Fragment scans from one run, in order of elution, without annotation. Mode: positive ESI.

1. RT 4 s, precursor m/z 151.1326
Mz = [106.064, 108.083, 110.007, 110.973, 118.065, 120.080, 122.936, 130.067, 132.004, 134.097, 134.125, 135.104, 136.105, 148.111, 149.118, 151.132]
int = [70, 50, 39, 59, 41, 240, 26, 60, 43, 410, 68, 999, 212, 50, 62, 207]

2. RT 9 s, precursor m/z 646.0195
Mz = [262.926, 274.972, 322.807, 401.823, 416.459, 460.990, 469.416, 474.765, 510.926, 520.562, 532.930, 548.386, 569.122, 576.767, 643.005, 643.863, 644.008, 646.011]
int = [31, 24, 29, 33, 35, 27, 25, 27, 30, 25, 44, 33, 24, 25, 33, 45, 999, 118]

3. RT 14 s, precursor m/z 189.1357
Mz = [105.931, 105.963, 108.924, 121.100, 125.982, 136.934, 143.999, 145.929, 146.946, 149.954, 155.008, 160.948, 163.945, 164.956, 167.963, 170.192, 170.987, 186.010]
int = [89, 759, 153, 84, 86, 81, 111, 87, 99, 999, 111, 80, 78, 89, 361, 77, 84, 98]

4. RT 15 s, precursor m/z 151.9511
Mz = [102.940, 105.961, 106.066, 107.073, 107.961, 108.928, 108.960, 110.927, 118.064, 120.081, 125.991, 129.027, 130.035, 134.097, 134.953, 135.104, 136.106, 150.128]
int = [32, 49, 35, 48, 60, 38, 39, 57, 57, 143, 34, 57, 34, 375, 32, 719, 244, 999]

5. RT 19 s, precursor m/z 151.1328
Mz = [105.962, 107.036, 110.037, 110.982, 111.038, 118.062, 120.081, 128.984, 133.030, 134.097, 135.029, 135.104, 136.108, 137.110, 138.095, 139.093, 149.015, 151.132]
int = [44, 44, 153, 49, 48, 62, 201, 49, 83, 262, 281, 999, 262, 60, 59, 50, 53, 277]

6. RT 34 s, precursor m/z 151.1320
Mz = [89.967, 90.976, 93.066, 95.064, 120.077, 121.100, 121.831, 130.963, 132.002, 134.055, 134.096, 134.935, 135.103, 136.108, 146.936, 149.014, 149.116, 151.132]
int = [60, 65, 43, 76, 67, 62, 43, 46, 187, 66, 605, 47, 999, 230, 49, 50, 57, 290]

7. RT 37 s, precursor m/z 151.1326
Mz = [94.081, 106.066, 107.074, 120.081, 121.087, 122.090, 123.071, 123.095, 128.023, 129.061, 131.047, 132.008, 133.009, 134.097, 135.104, 136.108, 149.121, 151.130]
int = [60, 54, 144, 108, 62, 62, 61, 63, 61, 66, 50, 78, 55, 275, 999, 193, 62, 313]

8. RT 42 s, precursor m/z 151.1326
Mz = [107.048, 107.072, 108.089, 109.049, 109.078, 120.079, 121.026, 122.018, 132.001, 133.009, 134.096, 134.942, 135.104, 136.112, 137.110, 148.114, 149.106, 151.132]
int = [44, 64, 54, 84, 72, 103, 60, 53, 48, 53, 334, 74, 999, 111, 54, 63, 43, 204]

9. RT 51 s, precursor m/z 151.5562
Mz = [95.056, 106.068, 110.972, 116.926, 116.988, 119.022, 120.082, 128.985, 130.967, 132.006, 132.961, 134.097, 134.939, 135.104, 136.107, 145.176, 148.114, 150.018]
int = [56, 56, 53, 37, 60, 58, 136, 44, 42, 48, 41, 346, 52, 999, 74, 51, 93, 72]

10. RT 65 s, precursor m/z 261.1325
Mz = [130.967, 131.001, 146.060, 147.978, 151.010, 162.944, 165.003, 173.120, 174.017, 174.987, 175.016, 180.075, 207.058, 209.036, 223.049, 237.059, 257.238, 258.031]
int = [629, 616, 602, 684, 780, 766, 739, 999, 766, 657, 657, 657, 657, 835, 671, 835, 739, 657]

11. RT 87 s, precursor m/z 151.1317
Mz = [91.053, 107.071, 119.018, 120.078, 122.103, 124.017, 127.994, 128.982, 132.007, 133.082, 134.097, 135.105, 136.079, 136.111, 137.110, 146.026, 146.932, 151.130]
int = [99, 107, 97, 77, 71, 53, 104, 61, 77, 110, 503, 999, 66, 91, 94, 127, 68, 633]

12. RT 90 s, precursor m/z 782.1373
Mz = [144.080, 145.084, 146.087, 161.024, 161.106, 162.111, 365.932, 380.880, 400.416, 435.447, 512.362, 532.090, 598.324, 602.027, 622.027, 623.025, 644.013, 730.980]
int = [999, 154, 73, 35, 457, 57, 36, 31, 34, 41, 41, 43, 32, 40, 274, 43, 49, 31]

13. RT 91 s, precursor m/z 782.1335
Mz = [91.055, 144.080, 145.086, 161.107, 162.108, 314.942, 381.027, 404.937, 526.220, 540.007, 589.869, 612.934, 622.024, 623.035, 624.060, 643.989, 708.867, 757.045]
int = [40, 999, 173, 572, 126, 56, 39, 48, 38, 39, 43, 39, 203, 95, 46, 40, 46, 41]

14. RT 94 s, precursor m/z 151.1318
Mz = [91.052, 93.078, 99.042, 107.071, 110.008, 119.016, 119.072, 120.081, 122.095, 128.012, 132.006, 134.098, 135.078, 135.103, 136.109, 148.111, 149.142, 151.132]
int = [72, 99, 101, 69, 79, 96, 97, 131, 94, 80, 182, 291, 74, 999, 165, 162, 101, 505]

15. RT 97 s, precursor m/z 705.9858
Mz = [255.995, 329.965, 331.938, 376.940, 471.959, 496.996, 520.997, 532.094, 573.974, 600.380, 622.029, 623.056, 637.948, 644.008, 644.898, 645.015, 654.083, 705.989]
int = [107, 109, 99, 120, 118, 97, 117, 113, 111, 99, 264, 99, 118, 999, 99, 141, 90, 210]

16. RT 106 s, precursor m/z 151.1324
Mz = [91.057, 100.956, 106.079, 107.072, 116.930, 119.072, 120.082, 122.097, 132.006, 134.002, 134.097, 135.002, 135.104, 136.009, 136.107, 137.119, 148.106, 151.131]
int = [150, 98, 85, 107, 87, 94, 154, 89, 175, 87, 419, 112, 999, 103, 92, 98, 89, 497]

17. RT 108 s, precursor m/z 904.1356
Mz = [283.107, 284.106, 285.105, 330.953, 339.013, 453.458, 454.505, 485.983, 497.067, 508.432, 644.011, 645.014, 645.086, 646.020, 668.614, 723.974, 802.004, 855.025]
int = [690, 202, 126, 89, 66, 75, 90, 75, 77, 83, 999, 274, 86, 94, 75, 66, 70, 67]

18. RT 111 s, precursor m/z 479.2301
Mz = [149.009, 165.065, 214.895, 224.943, 232.006, 271.090, 281.081, 283.104, 284.105, 299.093, 305.040, 317.099, 319.098, 382.100, 383.035, 447.043, 458.263, 477.207]
int = [106, 106, 115, 106, 123, 123, 217, 999, 133, 205, 139, 190, 108, 135, 139, 147, 127, 121]

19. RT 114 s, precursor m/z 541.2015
Mz = [197.127, 272.056, 277.091, 283.105, 284.108, 299.071, 317.080, 318.082, 335.090, 342.052, 345.074, 346.077, 346.161, 349.072, 353.716, 363.087, 364.087, 501.286]
int = [47, 38, 27, 999, 65, 196, 241, 43, 155, 37, 280, 35, 89, 34, 29, 247, 81, 27]

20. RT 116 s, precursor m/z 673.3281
Mz = [253.084, 261.119, 271.091, 280.096, 281.081, 281.174, 282.083, 299.090, 300.095, 317.099, 318.112, 335.102, 413.061, 477.204, 478.202, 495.212, 496.216, 497.210]
int = [171, 86, 109, 275, 640, 87, 123, 999, 221, 521, 130, 175, 97, 871, 218, 409, 102, 100]

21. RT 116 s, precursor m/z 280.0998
Mz = [136.074, 154.080, 155.008, 155.084, 163.043, 175.003, 178.051, 179.065, 184.058, 198.130, 216.230, 219.106, 242.043, 243.119, 246.120, 254.910, 255.130, 261.121]
int = [607, 320, 359, 337, 469, 353, 320, 420, 370, 370, 331, 999, 342, 557, 370, 386, 458, 740]

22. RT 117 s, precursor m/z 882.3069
Mz = [266.910, 315.032, 317.058, 333.052, 334.058, 361.048, 362.059, 380.076, 381.086, 489.015, 491.309, 509.303, 512.605, 575.156, 622.176, 623.051, 623.189, 688.430]
int = [109, 299, 132, 204, 214, 999, 344, 478, 194, 117, 233, 155, 134, 360, 756, 134, 190, 179]

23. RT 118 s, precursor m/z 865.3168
Mz = [299.069, 317.077, 317.132, 318.088, 330.037, 335.091, 343.055, 345.073, 345.933, 346.081, 363.084, 364.089, 463.561, 559.181, 560.189, 605.191, 606.205, 607.187]
int = [396, 389, 102, 159, 99, 539, 243, 999, 100, 218, 558, 384, 103, 325, 144, 937, 371, 193]

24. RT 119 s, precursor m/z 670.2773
Mz = [236.016, 261.118, 280.097, 281.095, 282.087, 320.754, 333.052, 379.064, 393.947, 410.153, 410.657, 411.693, 413.057, 413.267, 431.159, 540.216, 541.727, 583.348]
int = [129, 136, 999, 227, 104, 104, 111, 102, 104, 692, 400, 111, 113, 149, 127, 111, 104, 162]

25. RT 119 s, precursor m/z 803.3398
Mz = [261.132, 280.097, 283.105, 284.105, 299.070, 317.082, 335.087, 345.076, 363.086, 410.156, 410.652, 411.154, 540.215, 540.709, 541.201, 559.185, 605.188, 606.194]
int = [130, 999, 555, 136, 172, 146, 141, 290, 217, 535, 156, 141, 159, 164, 126, 124, 145, 133]

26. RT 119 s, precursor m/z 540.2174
Mz = [261.122, 280.094, 281.094, 283.105, 284.107, 288.158, 299.071, 300.068, 301.112, 317.082, 318.084, 335.090, 345.070, 346.076, 347.074, 363.087, 410.151, 410.655]
int = [20, 143, 17, 999, 104, 13, 42, 22, 37, 73, 11, 93, 42, 34, 11, 48, 47, 16]

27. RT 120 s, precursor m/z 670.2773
Mz = [254.998, 261.117, 280.097, 281.098, 284.139, 299.069, 335.089, 368.041, 385.078, 410.157, 410.656, 411.162, 413.259, 414.265, 419.164, 479.027, 540.208, 540.725]
int = [117, 119, 999, 138, 140, 149, 159, 117, 115, 616, 496, 134, 195, 113, 113, 121, 111, 165]

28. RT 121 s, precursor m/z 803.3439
Mz = [261.123, 280.095, 281.099, 283.106, 284.108, 299.074, 317.050, 317.074, 345.071, 363.091, 382.077, 410.151, 410.656, 443.138, 540.213, 541.255, 546.016, 556.196]
int = [106, 874, 163, 999, 207, 170, 139, 115, 183, 194, 117, 444, 350, 106, 121, 130, 106, 103]

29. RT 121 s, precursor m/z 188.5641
Mz = [105.943, 107.048, 128.045, 133.053, 139.128, 141.005, 141.029, 146.055, 149.994, 150.038, 154.045, 159.045, 163.944, 167.026, 168.049, 173.970, 176.047, 177.054]
int = [145, 301, 179, 165, 158, 149, 149, 487, 161, 471, 149, 207, 255, 149, 749, 145, 152, 999]

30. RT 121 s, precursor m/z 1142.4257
Mz = [283.118, 284.106, 299.081, 317.077, 362.067, 363.068, 380.076, 380.135, 381.079, 399.087, 542.594, 621.026, 622.182, 623.185, 624.186, 678.867, 882.288, 882.316]
int = [95, 71, 75, 83, 570, 106, 999, 73, 182, 91, 82, 114, 779, 165, 153, 78, 77, 93]

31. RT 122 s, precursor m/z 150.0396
Mz = [106.066, 123.088, 128.984, 130.965, 133.009, 134.096, 135.105, 136.112, 143.972]
int = [181, 129, 144, 147, 202, 300, 999, 135, 169]

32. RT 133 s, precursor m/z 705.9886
Mz = [171.102, 285.035, 288.942, 317.962, 354.859, 383.978, 426.502, 455.976, 477.996, 494.085, 602.016, 610.296, 639.462, 644.010, 645.009, 648.051, 660.088, 705.982]
int = [110, 104, 110, 163, 125, 116, 104, 106, 121, 110, 150, 116, 125, 999, 245, 112, 104, 265]

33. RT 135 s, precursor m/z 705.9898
Mz = [168.028, 268.975, 467.120, 469.390, 479.529, 505.510, 544.078, 557.807, 559.209, 568.888, 581.076, 602.021, 628.443, 635.918, 639.965, 644.013, 645.014, 646.034]
int = [103, 98, 93, 75, 80, 96, 100, 79, 82, 75, 77, 112, 92, 93, 85, 999, 75, 79]

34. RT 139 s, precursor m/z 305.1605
Mz = [114.051, 147.922, 168.940, 186.920, 192.937, 202.856, 218.860, 228.133, 229.144, 238.932, 262.935, 263.911, 266.955, 268.897, 277.064, 289.250, 303.135, 305.157]
int = [93, 90, 68, 73, 112, 123, 77, 82, 93, 95, 71, 70, 86, 84, 75, 123, 79, 999]

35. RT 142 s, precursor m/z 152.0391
Mz = [96.011, 108.054, 109.978, 117.055, 119.971, 120.078, 130.997, 132.006, 134.095, 135.105, 136.108, 138.983, 139.065, 150.010, 150.127]
int = [79, 63, 95, 81, 82, 78, 111, 97, 252, 817, 155, 81, 85, 71, 999]

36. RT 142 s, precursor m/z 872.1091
Mz = [251.082, 252.088, 253.079, 269.090, 400.460, 420.086, 422.112, 428.510, 435.916, 565.718, 611.634, 621.507, 622.031, 644.008, 645.011, 646.014, 647.296, 653.453]
int = [207, 44, 36, 34, 40, 36, 35, 40, 36, 35, 41, 35, 49, 999, 163, 48, 40, 40]

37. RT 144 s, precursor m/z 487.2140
Mz = [128.986, 167.992, 194.872, 224.013, 228.148, 259.115, 260.117, 261.121, 264.024, 293.183, 300.135, 303.055, 367.026, 403.185, 446.963, 453.551, 461.118, 465.101]
int = [87, 78, 82, 82, 71, 999, 81, 115, 84, 104, 99, 101, 85, 76, 76, 95, 76, 78]

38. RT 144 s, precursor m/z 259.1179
Mz = [125.097, 128.962, 140.986, 146.997, 153.032, 162.094, 166.985, 174.992, 181.137, 197.056, 218.086, 221.133, 230.094, 233.059, 236.943, 237.943, 239.108, 259.115]
int = [79, 83, 53, 51, 74, 87, 71, 69, 55, 57, 74, 69, 72, 59, 71, 57, 105, 999]

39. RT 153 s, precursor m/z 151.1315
Mz = [93.070, 107.083, 110.972, 116.992, 119.070, 120.080, 123.077, 131.999, 134.098, 135.104, 135.145, 136.108, 137.107, 146.958, 148.109, 149.145, 151.130]
int = [207, 85, 69, 47, 83, 105, 49, 166, 435, 999, 67, 358, 85, 64, 63, 39, 226]

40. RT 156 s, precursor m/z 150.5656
Mz = [105.011, 107.073, 107.956, 108.078, 110.009, 112.005, 118.062, 120.080, 122.095, 128.021, 132.005, 134.096, 135.104, 136.108, 139.053, 145.015]
int = [86, 68, 62, 74, 61, 75, 79, 97, 65, 75, 325, 264, 999, 144, 86, 112]

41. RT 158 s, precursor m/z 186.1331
Mz = [95.062, 112.115, 125.070, 128.038, 131.041, 140.107, 141.107, 143.032, 144.003, 149.072, 152.038, 157.136, 161.045, 162.049, 170.044, 172.048, 174.048, 181.099]
int = [254, 392, 336, 313, 250, 999, 246, 503, 246, 239, 552, 365, 675, 261, 246, 242, 317, 462]

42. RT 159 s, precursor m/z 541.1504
Mz = [181.096, 219.048, 237.058, 255.064, 267.047, 269.043, 285.057, 287.085, 303.067, 304.067, 310.116, 313.048, 314.070, 321.074, 331.061, 495.139, 496.143, 497.144]
int = [102, 180, 117, 216, 692, 180, 384, 99, 642, 150, 212, 355, 101, 105, 410, 999, 162, 126]

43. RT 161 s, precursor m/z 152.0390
Mz = [93.076, 111.078, 120.028, 120.082, 128.019, 128.989, 132.995, 134.097, 134.939, 134.960, 135.105, 136.104, 137.037, 148.036, 148.114, 149.118, 150.077, 150.128]
int = [105, 90, 107, 107, 94, 113, 94, 254, 96, 84, 999, 215, 96, 107, 100, 90, 80, 981]

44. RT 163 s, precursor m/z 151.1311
Mz = [106.062, 107.071, 119.070, 120.082, 121.083, 128.016, 132.006, 134.094, 134.943, 135.046, 135.104, 136.084, 136.104, 140.052, 148.114, 151.132]
int = [115, 91, 63, 230, 63, 89, 182, 370, 201, 50, 999, 82, 113, 134, 81, 526]

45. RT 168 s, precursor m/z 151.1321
Mz = [107.071, 110.010, 112.007, 120.086, 124.015, 124.073, 128.955, 129.020, 132.005, 134.097, 134.858, 135.009, 135.103, 136.106, 136.123, 137.114, 149.057, 151.131]
int = [116, 167, 158, 97, 108, 110, 82, 118, 245, 648, 101, 91, 999, 192, 106, 175, 106, 503]

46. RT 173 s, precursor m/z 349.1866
Mz = [130.931, 132.040, 158.930, 185.123, 232.103, 257.060, 275.070, 285.956, 293.086, 298.169, 303.187, 308.051, 312.141, 323.089, 325.106, 334.710, 340.011, 349.184]
int = [67, 60, 71, 63, 82, 113, 154, 62, 88, 67, 68, 80, 70, 63, 63, 65, 91, 999]

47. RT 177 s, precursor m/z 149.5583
Mz = [72.012, 102.984, 104.049, 115.046, 120.080, 121.083, 122.086, 122.960, 124.049, 130.049, 130.965, 132.007, 134.007, 134.098, 135.105, 136.108, 136.135, 136.944]
int = [86, 100, 48, 52, 87, 86, 74, 70, 86, 94, 83, 213, 46, 345, 999, 249, 74, 46]

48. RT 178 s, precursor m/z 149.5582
Mz = [108.083, 118.065, 120.082, 130.028, 132.005, 132.081, 134.062, 134.098, 135.104, 135.143, 136.106, 138.048]
int = [53, 123, 77, 73, 124, 73, 84, 334, 999, 48, 88, 93]

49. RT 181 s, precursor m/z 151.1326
Mz = [97.036, 107.050, 120.082, 132.003, 134.094, 135.104, 136.108, 136.839, 145.011, 149.057, 149.123, 151.133]
int = [78, 45, 142, 58, 328, 999, 145, 26, 51, 42, 45, 252]

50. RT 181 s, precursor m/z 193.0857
Mz = [128.021, 128.046, 130.065, 133.986, 137.050, 150.039, 159.043, 159.123, 163.036, 167.039, 168.048, 174.989, 175.055, 177.054, 179.062, 181.025, 182.073, 193.087]
int = [132, 159, 132, 127, 286, 305, 337, 130, 140, 134, 863, 146, 163, 999, 148, 144, 127, 146]

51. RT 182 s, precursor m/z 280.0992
Mz = [103.053, 140.052, 146.053, 156.889, 162.039, 165.075, 174.934, 181.156, 182.084, 196.057, 207.057, 209.108, 234.036, 237.100, 239.031, 250.110, 265.095, 280.096]
int = [147, 158, 165, 156, 167, 140, 149, 140, 288, 172, 149, 248, 172, 473, 250, 165, 419, 999]

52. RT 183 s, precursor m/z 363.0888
Mz = [121.044, 152.010, 175.984, 200.970, 280.121, 299.071, 300.075, 305.085, 315.039, 317.074, 323.101, 333.049, 335.088, 341.107, 343.117, 345.073, 351.139, 361.044]
int = [288, 230, 227, 237, 223, 594, 244, 384, 357, 786, 227, 999, 247, 594, 364, 223, 230, 436]

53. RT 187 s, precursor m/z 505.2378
Mz = [193.133, 249.091, 261.038, 267.101, 285.114, 286.113, 295.100, 296.096, 297.125, 303.122, 304.128, 313.107, 314.110, 331.119, 332.120, 477.230, 489.249, 502.272]
int = [65, 179, 59, 254, 193, 58, 436, 69, 60, 229, 75, 999, 130, 583, 119, 104, 79, 55]

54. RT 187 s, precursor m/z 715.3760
Mz = [249.088, 267.100, 285.112, 295.096, 296.097, 303.122, 313.107, 314.109, 331.117, 332.120, 333.120, 477.237, 505.232, 506.236, 507.235, 523.242, 524.246, 525.245]
int = [80, 62, 77, 602, 130, 43, 818, 189, 610, 74, 59, 41, 999, 258, 52, 499, 157, 31]

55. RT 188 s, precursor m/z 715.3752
Mz = [267.100, 285.111, 295.097, 296.097, 303.119, 313.107, 314.106, 331.118, 332.124, 335.057, 476.784, 495.582, 505.232, 506.230, 507.240, 523.241, 524.244, 525.247]
int = [141, 127, 618, 166, 223, 999, 117, 922, 225, 94, 134, 113, 983, 283, 96, 404, 392, 154]

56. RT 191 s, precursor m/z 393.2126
Mz = [131.001, 152.145, 167.153, 227.173, 262.907, 285.089, 295.115, 301.177, 311.944, 312.165, 329.184, 330.946, 330.989, 335.855, 340.220, 358.018, 363.239, 393.208]
int = [77, 49, 54, 46, 44, 46, 47, 49, 46, 49, 70, 53, 76, 52, 46, 58, 48, 999]

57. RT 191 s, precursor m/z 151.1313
Mz = [91.054, 105.032, 107.088, 109.061, 110.979, 111.011, 113.012, 120.075, 121.087, 132.001, 133.002, 134.097, 134.141, 135.104, 136.107, 151.131]
int = [55, 74, 54, 68, 96, 49, 70, 78, 50, 82, 78, 570, 45, 999, 73, 316]

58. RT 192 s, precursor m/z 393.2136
Mz = [100.970, 108.997, 184.953, 189.939, 193.995, 197.137, 210.016, 216.131, 277.111, 329.990, 346.964, 348.006, 349.013, 350.997, 354.871, 358.012, 386.161, 393.208]
int = [58, 56, 66, 57, 53, 66, 53, 62, 60, 75, 71, 63, 80, 57, 58, 61, 52, 999]

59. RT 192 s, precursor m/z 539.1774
Mz = [225.069, 243.032, 259.937, 285.022, 298.919, 363.015, 371.152, 411.471, 417.476, 419.221, 420.212, 420.223, 420.235, 459.220, 476.997, 489.500, 507.979, 539.173]
int = [68, 82, 70, 110, 65, 84, 70, 72, 73, 262, 93, 72, 134, 96, 69, 103, 74, 999]

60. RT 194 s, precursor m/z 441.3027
Mz = [165.037, 174.992, 204.028, 211.142, 214.925, 229.099, 230.080, 233.126, 234.011, 234.130, 250.936, 251.136, 255.980, 267.112, 303.119, 344.196, 406.011, 441.296]
int = [34, 42, 29, 30, 35, 34, 29, 999, 32, 126, 36, 195, 32, 30, 35, 32, 38, 72]

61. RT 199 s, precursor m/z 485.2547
Mz = [162.030, 211.142, 213.060, 227.122, 231.068, 233.122, 247.118, 273.118, 274.116, 293.123, 295.095, 352.155, 372.167, 463.240, 465.246, 466.240, 483.254, 485.250]
int = [77, 159, 66, 78, 74, 86, 111, 73, 73, 152, 63, 68, 72, 60, 216, 85, 552, 999]

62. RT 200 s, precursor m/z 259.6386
Mz = [97.067, 138.131, 152.063, 168.134, 169.005, 170.055, 173.016, 182.046, 187.081, 207.041, 211.142, 230.113, 239.122, 247.915, 248.126, 249.126, 255.103, 257.134]
int = [364, 216, 191, 355, 231, 204, 268, 231, 200, 194, 342, 318, 462, 188, 999, 225, 231, 626]

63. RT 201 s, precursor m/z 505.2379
Mz = [211.155, 225.123, 249.090, 250.092, 257.057, 267.099, 285.110, 295.095, 296.099, 303.123, 304.124, 313.106, 314.108, 331.118, 332.120, 478.240, 489.248, 505.234]
int = [60, 53, 376, 103, 51, 435, 294, 728, 136, 232, 53, 999, 175, 922, 153, 57, 65, 619]

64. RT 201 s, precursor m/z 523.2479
Mz = [211.146, 226.001, 269.055, 285.091, 287.068, 295.097, 303.123, 311.069, 312.073, 313.106, 314.110, 329.081, 330.080, 331.115, 493.209, 494.210, 505.226, 506.243]
int = [224, 257, 376, 459, 228, 295, 371, 352, 252, 606, 312, 701, 359, 459, 999, 328, 916, 369]

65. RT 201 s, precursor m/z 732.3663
Mz = [267.077, 269.059, 287.067, 311.069, 312.083, 329.077, 330.096, 331.098, 333.076, 348.107, 349.110, 475.193, 493.207, 521.204, 522.215, 523.224, 525.201, 540.233]
int = [384, 252, 144, 323, 459, 999, 605, 221, 237, 869, 175, 247, 396, 777, 733, 305, 305, 692]

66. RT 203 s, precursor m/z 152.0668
Mz = [97.991, 105.058, 109.103, 116.928, 120.079, 124.992, 128.017, 132.009, 134.097, 135.002, 135.104, 136.105, 137.111, 138.074, 138.980, 140.026, 144.944, 150.128]
int = [80, 56, 45, 73, 184, 57, 70, 61, 220, 55, 549, 128, 73, 84, 47, 43, 77, 999]

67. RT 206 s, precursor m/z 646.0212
Mz = [253.112, 276.982, 282.876, 349.132, 368.996, 394.023, 409.914, 412.024, 455.537, 469.352, 491.461, 538.130, 592.333, 618.015, 644.011, 644.144, 644.340, 646.019]
int = [43, 30, 39, 32, 31, 31, 34, 30, 42, 42, 33, 35, 30, 41, 999, 30, 39, 146]

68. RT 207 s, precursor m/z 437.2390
Mz = [181.001, 211.139, 228.955, 233.123, 259.193, 275.173, 279.136, 297.112, 309.253, 316.973, 343.019, 359.244, 368.434, 375.940, 408.911, 418.019, 418.175, 437.236]
int = [74, 77, 79, 89, 80, 87, 68, 71, 70, 76, 73, 70, 76, 83, 90, 122, 73, 999]

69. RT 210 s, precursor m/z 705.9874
Mz = [333.968, 349.124, 390.920, 398.074, 413.945, 443.956, 462.906, 487.560, 517.999, 518.534, 521.011, 532.903, 533.919, 546.491, 622.026, 644.008, 645.025, 654.980]
int = [153, 117, 133, 157, 128, 113, 141, 141, 117, 128, 124, 144, 148, 122, 146, 999, 166, 126]

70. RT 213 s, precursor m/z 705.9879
Mz = [196.989, 212.016, 332.120, 368.981, 421.107, 435.422, 472.972, 500.922, 541.075, 544.497, 558.024, 558.231, 612.910, 644.010, 645.004, 645.485, 646.010, 705.982]
int = [134, 109, 145, 114, 116, 134, 158, 112, 118, 134, 120, 143, 112, 999, 256, 114, 112, 232]

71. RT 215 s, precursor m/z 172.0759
Mz = [94.023, 120.049, 126.036, 129.050, 132.002, 132.042, 133.003, 138.056, 151.045, 158.031, 160.052, 160.086, 161.057, 162.982, 164.036, 167.011, 169.055, 170.057]
int = [164, 264, 157, 180, 375, 162, 150, 225, 533, 137, 894, 146, 175, 141, 139, 123, 999, 146]

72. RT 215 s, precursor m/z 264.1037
Mz = [101.060, 107.032, 120.079, 140.045, 153.069, 169.057, 172.030, 173.105, 181.025, 190.054, 190.123, 199.062, 221.059, 227.077, 234.118, 245.122, 262.128, 264.101]
int = [59, 57, 92, 72, 58, 136, 138, 61, 76, 57, 63, 74, 63, 63, 62, 64, 58, 999]

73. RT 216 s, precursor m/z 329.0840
Mz = [138.985, 155.023, 203.083, 228.069, 230.043, 231.065, 238.976, 267.108, 268.264, 283.073, 284.078, 301.084, 302.088, 303.731, 319.095, 320.099, 327.228, 329.082]
int = [160, 135, 170, 131, 127, 225, 140, 203, 142, 584, 251, 999, 302, 146, 568, 260, 227, 883]

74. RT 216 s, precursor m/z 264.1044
Mz = [120.083, 121.087, 124.042, 125.070, 130.997, 132.013, 132.079, 153.068, 166.087, 191.024, 192.998, 199.061, 223.114, 228.094, 234.045, 239.083, 262.095, 264.101]
int = [277, 143, 151, 155, 141, 184, 141, 153, 136, 141, 136, 327, 160, 179, 167, 151, 514, 999]

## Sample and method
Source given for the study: mixed oral bacterial isolates
Instrument: maXis
Material: biofilm extract
Study: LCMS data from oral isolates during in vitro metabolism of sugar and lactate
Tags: oral bacteria
Accession: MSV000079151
